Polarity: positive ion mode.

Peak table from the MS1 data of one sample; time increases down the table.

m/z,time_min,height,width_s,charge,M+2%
540.425,16.24,6.7e1,8,-,-
554.424,16.24,6.2e1,5,-,-
426.382,16.24,5.3e1,8,-,-
677.652,16.24,4.9e1,10,-,-
760.543,16.24,4.6e1,6,-,-
537.493,16.24,1.4e2,18,-,-
567.541,16.24,1.1e2,5,-,-
644.594,16.24,7.7e1,5,-,-
527.513,16.24,5.7e1,12,-,-
535.469,16.25,1.2e2,4,-,-
423.339,16.25,1.1e2,21,-,-
557.447,16.25,9.9e1,6,-,-
146.981,16.25,8.5e1,43,-,-
449.369,16.25,8.4e1,8,-,-
502.409,16.25,7.4e1,10,-,-
555.423,16.25,7.2e1,6,-,-
703.518,16.25,6.9e1,6,-,-
702.662,16.25,4.5e1,22,-,-
834.564,16.25,4.4e1,5,-,-
282.273,16.25,4.0e1,4,-,-
479.408,16.26,9.9e1,9,-,-
676.625,16.26,9.2e1,5,-,-
638.630,16.26,8.1e1,10,-,-
674.628,16.26,8.0e1,20,-,-
439.369,16.26,7.2e1,9,-,-
541.427,16.26,6.9e1,5,-,-
569.447,16.26,6.1e1,5,-,-
313.228,16.26,6.0e1,14,-,-
470.452,16.26,5.9e1,13,-,-
352.301,16.26,5.3e1,5,-,-
349.282,16.26,5.2e1,13,-,-
412.375,16.26,3.9e1,5,-,-
546.472,16.27,1.3e2,5,-,-
410.335,16.27,1.2e2,3,-,-
642.186,16.27,9.6e1,5,1,42
692.675,16.27,6.0e1,3,-,-
409.348,16.27,5.4e1,4,-,-
634.592,16.28,1.3e2,4,-,-
480.426,16.28,1.3e2,24,-,-
521.455,16.28,1.1e2,10,-,-
543.429,16.28,9.9e1,4,-,-
624.614,16.28,9.6e1,12,-,-
517.433,16.28,7.6e1,5,-,-
444.338,16.28,5.3e1,3,-,-
747.529,16.28,5.1e1,6,-,-
579.536,16.29,1.4e2,12,-,-
487.364,16.29,1.1e2,41,-,-
617.461,16.29,6.7e1,5,-,-
411.348,16.29,6.7e1,8,-,-
625.514,16.29,6.0e1,6,-,-
368.297,16.29,5.3e1,3,-,-
754.654,16.29,4.0e1,5,-,-
379.295,16.30,1.3e2,18,-,-
553.523,16.30,1.2e2,5,-,-
461.369,16.30,8.4e1,4,-,-
467.407,16.30,8.1e1,10,-,-
415.290,16.30,7.7e1,17,-,-
647.590,16.30,7.6e1,6,-,-
462.378,16.30,7.3e1,12,-,-
402.283,16.30,4.9e1,24,-,-
424.359,16.30,1.1e2,6,-,-
531.426,16.30,1.1e2,6,-,-
595.572,16.30,9.3e1,24,-,-
459.343,16.30,9.1e1,13,-,-
511.482,16.30,8.7e1,16,-,-
497.462,16.30,8.4e1,3,-,-
394.331,16.30,6.4e1,16,-,-
631.575,16.30,5.9e1,9,-,-
542.546,16.30,5.6e1,18,-,-
556.550,16.30,4.7e1,5,-,-
663.424,16.30,4.5e1,3,-,-
718.687,16.30,3.9e1,4,-,-
898.733,16.30,3.9e1,13,-,-
556.431,16.31,1.3e2,6,-,-
479.416,16.31,9.4e1,3,-,-
473.347,16.31,8.7e1,10,-,-
712.601,16.31,6.9e1,10,-,-
354.280,16.31,6.9e1,14,-,-
533.354,16.31,5.4e1,3,-,-
711.588,16.31,4.9e1,6,-,-
514.515,16.31,4.3e1,6,-,-
335.271,16.32,1.2e2,34,-,-
490.404,16.32,9.8e1,10,-,-
545.448,16.32,9.8e1,14,-,-
449.365,16.32,9.5e1,36,-,-
660.611,16.32,9.2e1,10,-,-
463.378,16.32,8.4e1,7,-,-
464.395,16.32,8.2e1,14,-,-
453.393,16.32,8.0e1,4,-,-
583.574,16.32,6.4e1,12,-,-
555.546,16.32,6.2e1,7,-,-
969.629,16.32,5.1e1,7,-,-
389.275,16.32,5.0e1,20,-,-
407.328,16.32,4.9e1,11,-,-
498.383,16.33,1.5e2,33,-,-
518.442,16.33,1.0e2,20,-,-
492.426,16.33,1.0e2,4,-,-
533.459,16.33,9.6e1,3,-,-
461.359,16.33,8.3e1,9,-,-
436.371,16.33,8.0e1,10,-,-
486.379,16.33,6.9e1,16,-,-
610.174,16.33,5.4e1,4,-,-
686.638,16.33,5.4e1,6,-,-
934.668,16.33,5.4e1,6,-,-
941.583,16.33,4.2e1,3,-,-
445.312,16.34,1.3e2,20,-,-
485.367,16.34,1.2e2,14,-,-
925.617,16.34,1.0e2,6,1,-
425.356,16.34,9.0e1,16,-,-
503.413,16.34,8.7e1,4,-,-
273.162,16.34,8.1e1,46,-,-
475.385,16.34,8.1e1,4,-,-
476.396,16.34,7.6e1,28,-,-
367.298,16.34,7.4e1,17,-,-
555.435,16.34,6.8e1,4,-,-
103.957,16.34,5.5e1,74,-,-
434.358,16.34,4.6e1,5,-,-
468.376,16.35,1.3e2,4,-,-
571.458,16.35,1.3e2,4,-,-
596.583,16.35,1.2e2,24,-,-
920.654,16.35,1.2e2,9,-,-
541.528,16.35,6.4e1,5,-,-
313.231,16.35,6.3e1,10,-,-
716.527,16.35,5.7e1,5,-,-
555.553,16.35,5.2e1,5,-,-
322.288,16.35,4.6e1,8,-,-
591.534,16.35,1.2e2,5,-,-
512.496,16.35,1.1e2,10,-,-
613.502,16.35,9.1e1,8,-,-
450.380,16.35,8.6e1,5,-,-
377.292,16.35,7.4e1,13,-,-
625.616,16.35,5.3e1,7,-,-
718.676,16.35,4.4e1,10,-,-
615.493,16.36,1.4e2,8,-,-
616.550,16.36,1.3e2,5,-,-
535.466,16.36,1.1e2,4,-,-
700.542,16.36,8.9e1,7,-,-
477.392,16.36,8.8e1,11,-,-
585.464,16.36,8.3e1,8,-,-
661.615,16.36,6.4e1,8,-,-
514.419,16.36,6.4e1,4,-,-
457.337,16.36,5.3e1,9,-,-
890.648,16.36,5.2e1,5,-,-
760.557,16.36,4.9e1,7,-,-
628.542,16.37,1.1e2,6,-,-
605.557,16.37,1.0e2,8,-,-
411.346,16.37,8.1e1,7,-,-
451.377,16.37,8.0e1,4,-,-
678.652,16.37,7.4e1,4,-,-
703.522,16.37,6.2e1,4,-,-
541.416,16.37,6.2e1,5,-,-
102.090,16.37,5.9e1,8,-,-
651.638,16.37,5.9e1,4,-,-
397.330,16.37,5.3e1,9,-,-
427.375,16.37,4.5e1,7,-,-
531.414,16.38,1.3e2,6,-,-
544.462,16.38,9.4e1,12,-,-
553.530,16.38,9.1e1,8,-,-
380.314,16.38,9.1e1,20,-,-
609.588,16.38,8.1e1,9,-,-
627.511,16.38,7.6e1,5,-,-
846.629,16.38,5.9e1,7,-,-
474.381,16.38,5.0e1,8,-,-
496.455,16.39,1.4e2,9,-,-
551.502,16.39,1.3e2,12,-,-
410.341,16.39,1.3e2,8,-,-
537.491,16.39,1.3e2,11,-,-
642.547,16.39,1.2e2,19,-,-
575.503,16.39,1.0e2,10,-,-
527.413,16.39,9.9e1,30,-,-
664.631,16.39,9.0e1,9,-,-
490.413,16.39,8.7e1,4,-,-
619.414,16.39,5.2e1,7,-,-
460.360,16.39,5.2e1,8,-,-
381.310,16.39,5.1e1,9,-,-
570.573,16.39,4.3e1,4,-,-
891.644,16.39,4.0e1,5,-,-
445.309,16.40,1.4e2,4,-,-
881.580,16.40,1.2e2,8,1,-
542.423,16.40,1.2e2,12,-,-
648.610,16.40,1.2e2,9,-,-
533.452,16.40,1.1e2,12,-,-
492.433,16.40,1.0e2,16,-,-
513.403,16.40,9.6e1,8,-,-
355.287,16.40,6.5e1,18,-,-
645.581,16.40,6.2e1,4,-,-
660.470,16.40,5.7e1,10,-,-
419.323,16.40,5.1e1,15,-,-
403.292,16.40,4.2e1,6,-,-
897.552,16.40,4.1e1,5,-,-
336.299,16.41,7.3e1,4,-,-
408.347,16.41,6.1e1,7,-,-
338.336,16.41,3.9e1,4,-,-
833.599,16.41,1.2e2,5,-,-
424.351,16.41,1.2e2,16,-,-
523.478,16.41,1.1e2,9,-,-
596.577,16.41,1.1e2,6,-,-
660.602,16.41,8.6e1,3,-,-
652.640,16.41,7.7e1,11,-,-
555.546,16.41,6.5e1,4,-,-
